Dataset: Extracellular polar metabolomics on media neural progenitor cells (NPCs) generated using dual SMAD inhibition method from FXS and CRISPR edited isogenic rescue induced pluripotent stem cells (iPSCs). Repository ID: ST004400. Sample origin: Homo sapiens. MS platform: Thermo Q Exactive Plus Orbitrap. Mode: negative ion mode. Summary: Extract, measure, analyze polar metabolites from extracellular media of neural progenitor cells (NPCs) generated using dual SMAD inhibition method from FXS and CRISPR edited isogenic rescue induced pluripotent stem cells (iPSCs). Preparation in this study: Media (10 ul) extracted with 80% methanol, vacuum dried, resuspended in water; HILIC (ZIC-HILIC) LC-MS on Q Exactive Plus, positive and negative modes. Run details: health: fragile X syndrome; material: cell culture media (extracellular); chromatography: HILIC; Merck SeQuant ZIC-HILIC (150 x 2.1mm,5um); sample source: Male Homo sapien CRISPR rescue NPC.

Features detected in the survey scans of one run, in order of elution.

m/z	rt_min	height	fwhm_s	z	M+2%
223.108	4.38	1.0e5	19	-	-
160.006	4.38	1.0e5	7	-	-
185.012	4.38	8.9e4	9	-	-
249.055	4.40	1.6e5	20	1	-
171.102	4.40	9.8e4	33	-	-
183.077	4.40	8.9e4	6	-	-
304.063	4.40	8.3e4	16	-	-
157.013	4.40	8.0e4	9	-	-
220.061	4.40	7.7e4	6	-	-
172.070	4.43	1.5e5	9	-	-
124.006	4.43	1.2e5	13	-	-
208.061	4.43	1.0e5	10	-	-
136.990	4.43	1.0e5	9	-	-
84.044	4.43	9.2e4	11	-	-
134.041	4.45	4.1e5	13	-	-
392.069	4.45	4.1e5	20	1	-
97.039	4.45	3.1e5	23	-	-
148.062	4.45	3.1e5	60	-	-
254.016	4.45	2.0e5	17	-	-
167.057	4.45	1.6e5	57	-	-
189.077	4.48	7.4e5	23	-	-
177.077	4.48	6.9e5	16	-	-
149.046	4.48	6.7e5	26	-	-
187.062	4.48	6.5e5	16	-	-
146.035	4.48	6.3e5	10	-	-
213.089	4.48	5.8e5	23	-	-
210.078	4.48	5.7e5	23	-	-
158.046	4.48	5.5e5	9	-	-
225.089	4.48	5.4e5	7	-	-
190.073	4.48	5.4e5	16	-	-
160.051	4.48	5.4e5	23	-	-
138.066	4.48	5.2e5	23	-	-
116.024	4.48	5.2e5	9	-	-
119.024	4.48	5.0e5	23	-	-
135.030	4.48	4.9e5	24	-	-
214.073	4.48	4.8e5	16	-	-
133.040	4.48	4.7e5	16	-	-
200.093	4.48	4.5e5	16	-	-
150.030	4.48	4.5e5	10	-	-
94.003	4.48	4.4e5	10	-	-
96.055	4.48	4.2e5	23	-	-
164.046	4.48	4.1e5	16	-	-
108.055	4.48	4.0e5	23	-	-
201.077	4.48	4.0e5	14	-	-
138.030	4.48	4.0e5	7	-	-
120.019	4.48	4.0e5	16	-	-
135.066	4.48	3.9e5	21	-	-
188.057	4.48	3.7e5	23	-	-
161.082	4.48	3.7e5	16	-	-
185.082	4.48	3.7e5	16	-	-
152.045	4.48	3.7e5	21	-	-
89.013	4.48	3.6e5	9	-	-
134.071	4.48	3.5e5	23	-	-
165.077	4.48	3.5e5	16	-	-
119.060	4.48	3.3e5	33	-	-
191.057	4.48	3.3e5	23	-	-
156.056	4.48	3.3e5	24	-	-
158.071	4.48	3.2e5	24	-	-
164.082	4.48	3.2e5	23	-	-
211.073	4.48	3.0e5	16	-	-
203.093	4.48	2.9e5	13	-	-
204.088	4.48	2.6e5	60	-	-
176.082	4.48	2.6e5	10	-	-
193.071	4.48	2.6e5	127	-	-
188.093	4.48	2.5e5	23	-	-
191.093	4.48	2.5e5	23	-	-
199.061	4.48	2.5e5	129	-	-
199.073	4.48	2.4e5	13	-	-
113.034	4.48	2.4e5	20	-	-
146.081	4.48	2.4e5	14	-	-
98.035	4.48	2.4e5	7	-	-
243.100	4.48	2.4e5	3	-	-
176.046	4.48	2.4e5	7	-	-
140.045	4.48	2.4e5	7	-	-
178.061	4.48	2.3e5	9	-	-
230.104	4.48	2.3e5	7	-	-
166.061	4.48	2.3e5	16	-	-
242.104	4.48	2.2e5	3	-	-
142.040	4.48	2.2e5	11	-	-
151.061	4.48	2.2e5	7	-	-
205.073	4.48	2.2e5	10	-	-
203.057	4.48	2.1e5	16	-	-
182.046	4.48	2.1e5	26	-	-
170.045	4.48	2.1e5	85	-	-
158.035	4.48	2.1e5	21	-	-
177.041	4.48	2.1e5	13	-	-
232.084	4.48	2.1e5	3	-	-
229.084	4.48	2.1e5	3	-	-
162.030	4.48	2.0e5	10	-	-
227.104	4.48	2.0e5	6	-	-
185.046	4.48	2.0e5	31	-	-
141.066	4.48	2.0e5	117	-	-
146.045	4.48	2.0e5	23	-	-
135.019	4.48	2.0e5	23	-	-
149.035	4.48	1.9e5	50	-	-
215.093	4.48	1.9e5	6	-	-
470.046	4.48	1.9e5	21	-	-
172.051	4.48	1.9e5	6	-	-
117.045	4.48	1.8e5	30	-	-
100.003	4.48	1.8e5	26	-	-
257.115	4.48	1.6e5	3	-	-
115.050	4.48	1.6e5	10	-	-
153.066	4.48	1.5e5	101	-	-
165.040	4.48	1.5e5	13	-	-
212.057	4.48	1.5e5	7	-	-
217.073	4.48	1.3e5	6	-	-
213.077	4.48	1.3e5	40	-	-
204.052	4.48	1.3e5	13	-	-
231.100	4.48	1.3e5	4	-	-
76.011	4.48	1.2e5	34	-	-
84.019	4.48	1.1e5	9	-	-
299.087	4.48	9.7e4	6	-	-
271.095	4.48	9.0e4	4	-	-
221.067	4.48	8.3e4	10	-	-
226.084	4.48	8.2e4	4	-	-
233.104	4.48	7.5e4	4	-	-
246.063	4.48	7.4e4	4	-	-
437.214	4.48	1.9e5	10	1	-
140.071	4.50	1.3e5	36	-	-
240.085	4.50	1.0e5	13	-	-
195.066	4.50	9.3e4	7	-	-
132.041	4.52	1.6e5	6	-	-
199.108	4.52	1.5e5	17	-	-
165.018	4.52	9.0e4	23	-	-
205.050	4.52	7.9e4	7	-	-
134.041	4.55	4.3e5	16	-	-
243.081	4.55	1.5e5	19	-	-
193.050	4.55	1.4e5	7	-	-
220.107	4.55	1.3e5	10	-	-
156.066	4.55	1.3e5	54	-	-
144.102	4.55	1.3e5	11	-	-
134.062	4.55	9.8e4	10	-	-
169.061	4.55	9.6e4	20	-	-
136.998	4.55	8.9e4	13	-	-
136.053	4.55	8.6e4	7	-	-
134.041	4.57	4.4e5	17	-	-
138.030	4.57	2.0e5	9	-	-
125.071	4.57	1.3e5	10	-	-
164.057	4.57	1.2e5	10	-	-
172.070	4.57	1.1e5	7	-	-
117.054	4.57	1.1e5	17	-	-
334.897	4.57	9.3e4	9	-	-
183.077	4.57	8.1e4	14	-	-
188.111	4.57	7.6e4	6	-	-
96.984	4.59	1.2e5	17	-	-
190.036	4.62	1.5e5	21	-	-
171.077	4.62	1.4e5	131	-	-
204.066	4.62	1.4e5	26	-	-
236.093	4.62	1.1e5	28	-	-
161.035	4.62	9.2e4	23	-	-
174.961	4.62	7.7e4	7	-	-
218.068	4.64	1.4e5	10	-	-
235.075	4.64	1.4e5	17	-	-
207.077	4.64	1.2e5	17	-	-
122.071	4.64	9.3e4	7	-	-
144.029	4.64	9.1e4	6	-	-
90.970	4.67	1.4e5	24	-	-
326.125	4.67	1.0e5	24	-	-
195.905	4.67	1.0e5	6	-	-
157.013	4.67	8.5e4	7	-	-
299.087	4.67	8.1e4	4	-	-
166.017	4.69	4.5e5	24	-	-
134.041	4.69	4.0e5	13	-	-
154.959	4.69	7.4e4	6	-	-
190.017	4.71	1.6e5	13	-	-
134.055	4.71	1.2e5	13	-	-
165.055	4.71	1.0e5	31	-	-
179.082	4.71	1.0e5	16	-	-
210.931	4.71	9.5e4	23	-	-
187.097	4.71	9.0e4	7	-	-
185.111	4.71	8.5e4	7	-	-
233.093	4.71	7.8e4	6	-	-
190.050	4.74	1.2e5	23	-	-
133.045	4.74	1.1e5	9	-	-
164.057	4.74	1.1e5	20	-	-
185.092	4.74	1.0e5	16	-	-
122.071	4.74	9.6e4	7	-	-
175.080	4.74	9.1e4	6	-	-
181.050	4.76	2.9e5	67	-	-
217.091	4.76	1.6e5	104	-	-
212.075	4.76	1.6e5	128	-	-
138.030	4.76	1.5e5	6	-	-
196.028	4.76	1.1e5	11	-	-
155.082	4.76	9.4e4	17	-	-
225.077	4.76	8.5e4	7	-	-
164.065	4.78	1.5e5	6	-	-
208.061	4.78	9.8e4	27	-	-
306.058	4.79	1.2e5	10	-	-
109.028	4.81	2.8e5	132	-	-
238.128	4.81	1.9e5	34	-	-
133.996	4.81	1.5e5	37	-	-
137.060	4.81	1.4e5	30	-	-
204.064	4.81	1.3e5	13	-	-
136.076	4.81	1.1e5	13	-	-
176.071	4.81	9.4e4	20	-	-
100.003	4.81	7.9e4	9	-	-
253.072	4.81	7.4e4	7	-	-
408.142	4.81	4.5e5	13	1	-
180.066	4.83	5.1e5	26	-	-
279.039	4.83	3.1e5	14	-	-
152.071	4.83	1.9e5	127	-	-
192.066	4.83	1.8e5	20	-	-
149.071	4.83	1.7e5	127	-	-
193.050	4.83	1.3e5	13	-	-
281.036	4.83	1.1e5	16	-	-
98.035	4.83	1.1e5	10	-	-
352.136	4.83	1.0e5	21	-	-
375.160	4.83	1.0e5	23	-	-
206.082	4.83	1.0e5	11	-	-
185.092	4.83	9.8e4	11	-	-
146.024	4.83	9.5e4	6	-	-
167.082	4.83	8.5e4	6	-	-
120.900	4.83	7.7e4	6	-	-
221.082	4.83	7.6e4	4	-	-
112.022	4.83	7.4e4	10	-	-
116.070	4.85	2.6e5	68	-	-
431.169	4.85	2.3e5	17	1	-
416.015	4.85	1.7e5	14	-	-
144.029	4.85	9.1e4	9	-	-
127.002	4.85	8.7e4	11	-	-
351.133	4.88	5.5e5	20	-	-
164.065	4.88	1.8e5	6	-	-
147.030	4.88	1.4e5	20	-	-
134.060	4.88	9.7e4	10	-	-
244.066	4.88	9.0e4	14	-	-
81.033	4.88	8.4e4	13	-	-
175.050	4.88	7.8e4	9	-	-
134.041	4.90	3.8e5	10	-	-
293.176	4.90	3.1e5	155	-	-
138.066	4.90	2.4e5	20	-	-
154.050	4.90	2.3e5	128	-	-
123.019	4.90	2.0e5	6	-	-
203.093	4.90	1.8e5	6	-	-
135.066	4.90	1.8e5	6	-	-
191.093	4.90	1.7e5	14	-	-
153.030	4.90	1.3e5	6	-	-
162.055	4.90	1.2e5	43	-	-
149.035	4.90	1.2e5	13	-	-
236.105	4.90	8.7e4	44	-	-
398.004	4.90	8.6e4	20	-	-
185.111	4.90	7.9e4	7	-	-
158.046	4.93	2.7e5	23	-	-
164.082	4.93	1.9e5	18	-	-
132.041	4.93	1.6e5	23	-	-
140.071	4.93	1.5e5	33	-	-
177.041	4.93	1.2e5	11	-	-
111.044	4.93	1.2e5	101	-	-
176.082	4.93	1.2e5	13	-	-
133.991	4.93	1.1e5	7	-	-
212.057	4.93	1.1e5	13	-	-
183.077	4.93	9.8e4	10	-	-
115.050	4.93	9.7e4	9	-	-
155.045	4.93	9.2e4	9	-	-
72.008	4.93	9.1e4	10	-	-
161.036	4.93	8.9e4	14	-	-
220.061	4.93	8.7e4	10	-	-
197.045	4.93	8.6e4	10	-	-
180.077	4.93	8.1e4	7	-	-
221.045	4.93	7.3e4	7	-	-
170.996	4.95	5.4e5	149	-	-
134.050	4.95	3.7e5	63	-	-
202.108	4.95	1.6e5	18	-	-
164.034	4.95	1.3e5	54	-	-
187.097	4.95	8.3e4	7	-	-
195.066	4.95	7.8e4	6	-	-
163.039	4.95	7.6e4	7	-	-
134.041	4.97	4.1e5	11	-	-
94.992	4.97	2.5e5	128	-	-
179.034	4.97	1.4e5	38	-	-
292.140	5.00	2.5e5	16	-	-
156.943	5.00	2.0e5	17	-	-
139.006	5.00	1.9e5	84	-	-
210.931	5.00	1.5e5	14	-	-
144.037	5.00	1.4e5	6	-	-
234.921	5.00	1.4e5	20	-	-
207.077	5.00	1.3e5	17	-	-
124.016	5.00	1.1e5	13	-	-
175.080	5.00	9.3e4	10	-	-
193.061	5.00	8.7e4	16	-	-
148.039	5.00	8.7e4	7	-	-
295.082	5.00	8.4e4	20	-	-
174.066	5.02	2.2e5	14	-	-
161.082	5.02	2.1e5	14	-	-
211.073	5.02	2.0e5	13	-	-
89.013	5.02	1.8e5	11	-	-
156.056	5.02	1.7e5	9	-	-
182.046	5.02	1.5e5	4	-	-
199.073	5.02	1.5e5	18	-	-
176.046	5.02	1.4e5	6	-	-
174.961	5.02	1.3e5	7	-	-
134.061	5.02	1.3e5	6	-	-
137.986	5.02	8.1e4	10	-	-
103.002	5.02	7.4e4	9	-	-
135.030	5.04	4.1e5	17	-	-
251.107	5.04	3.4e5	15	-	-
119.060	5.04	2.4e5	30	-	-
253.032	5.04	2.0e5	22	-	-
146.054	5.04	2.0e5	11	-	-
138.030	5.04	1.9e5	14	-	-
166.061	5.04	1.6e5	28	-	-
137.939	5.04	1.6e5	36	-	-
178.050	5.04	1.5e5	46	-	-
140.045	5.04	1.2e5	7	-	-
293.891	5.04	1.1e5	17	-	-
100.984	5.04	1.0e5	13	-	-
165.018	5.04	8.6e4	11	-	-
219.077	5.04	8.4e4	9	-	-
103.998	5.04	7.9e4	16	-	-
268.069	5.04	7.5e4	20	-	-
292.892	5.07	4.8e5	20	-	-
208.934	5.07	3.1e5	90	-	-
91.039	5.07	2.1e5	21	-	-
153.029	5.07	1.2e5	7	-	-
169.061	5.07	9.4e4	23	-	-
310.902	5.07	3.0e5	20	-	-
173.957	5.09	6.2e5	23	-	-
286.912	5.09	1.6e5	24	-	-
288.909	5.09	1.0e5	14	-	-
370.869	5.09	1.0e5	24	-	-
94.976	5.09	9.9e4	13	-	-
311.902	5.09	9.7e4	17	-	-
328.925	5.09	8.4e4	30	1	-
250.072	5.09	8.2e4	71	-	-
250.948	5.09	8.1e4	18	-	-
197.045	5.09	8.1e4	7	-	-
120.065	5.12	5.1e5	27	-	-
174.954	5.12	4.2e5	23	-	-
194.939	5.12	1.7e5	21	-	-
96.984	5.12	1.1e5	13	-	-
146.024	5.12	1.1e5	16	-	-
425.036	5.12	1.1e5	9	-	-
223.061	5.12	1.0e5	24	-	-
185.111	5.12	9.6e4	11	-	-
271.975	5.12	9.2e4	10	1	-
125.071	5.12	7.9e4	7	-	-
270.976	5.14	7.1e5	10	-	-
288.986	5.14	4.5e5	10	-	-
134.041	5.14	3.8e5	9	-	-
155.946	5.14	3.3e5	18	-	-
147.029	5.14	2.9e5	13	-	-
158.958	5.14	2.6e5	11	-	-
233.924	5.14	2.5e5	24	-	-
192.997	5.14	1.3e5	10	-	-
174.961	5.14	1.1e5	6	-	-
133.991	5.14	9.0e4	9	-	-
220.061	5.14	7.5e4	4	-	-
89.050	5.16	4.1e5	9	-	-
88.996	5.16	3.7e5	7	-	-
162.022	5.16	2.0e5	10	-	-
269.979	5.16	1.8e5	10	-	-
182.046	5.16	1.7e5	4	-	-
148.014	5.16	1.6e5	26	-	-
181.061	5.16	1.4e5	10	-	-
167.057	5.16	1.3e5	20	-	-
287.990	5.16	1.1e5	9	-	-
232.061	5.16	8.8e4	58	-	-
484.880	5.16	7.3e4	58	-	-
134.035	5.19	7.8e5	14	-	-
186.045	5.19	7.7e5	13	-	-
71.012	5.19	7.2e5	16	-	-
406.903	5.19	3.7e5	31	1	-
183.067	5.19	2.7e5	33	-	-
89.013	5.19	2.4e5	14	-	-
124.015	5.19	1.3e5	10	-	-
139.003	5.19	1.1e5	16	-	-
183.077	5.19	1.1e5	21	-	-
179.082	5.19	1.1e5	28	-	-
346.924	5.19	7.3e4	7	-	-
134.052	5.21	4.1e5	20	-	-
356.121	5.21	3.7e5	14	1	-
140.034	5.21	2.4e5	135	-	-
304.053	5.21	2.3e5	8	-	-
99.044	5.21	2.3e5	131	-	-
197.092	5.21	2.2e5	21	-	-
137.023	5.21	1.8e5	128	-	-
79.956	5.21	1.7e5	10	-	-
207.066	5.21	1.7e5	30	-	-
114.027	5.21	1.5e5	94	-	-
190.050	5.21	1.4e5	23	-	-
204.066	5.21	1.3e5	18	-	-
81.033	5.21	1.2e5	9	-	-
205.050	5.21	1.1e5	6	-	-
134.055	5.21	1.0e5	7	-	-
175.080	5.21	1.0e5	6	-	-
97.181	5.21	9.9e4	9	-	-
189.066	5.21	9.5e4	10	-	-
157.030	5.21	8.1e4	9	-	-
283.164	5.21	1.2e5	7	-	-
95.012	5.23	1.8e5	132	-	-
146.045	5.23	1.4e5	27	-	-
193.050	5.23	1.2e5	30	-	-
126.018	5.23	8.8e4	10	-	-
172.969	5.23	8.8e4	7	-	-
299.087	5.23	8.5e4	7	-	-
102.026	5.23	7.6e4	21	-	-
391.908	5.26	1.1e5	9	1	-
137.060	5.26	1.1e5	6	-	-
195.066	5.26	9.5e4	9	-	-
169.061	5.26	8.3e4	9	-	-
235.061	5.26	8.1e4	30	-	-
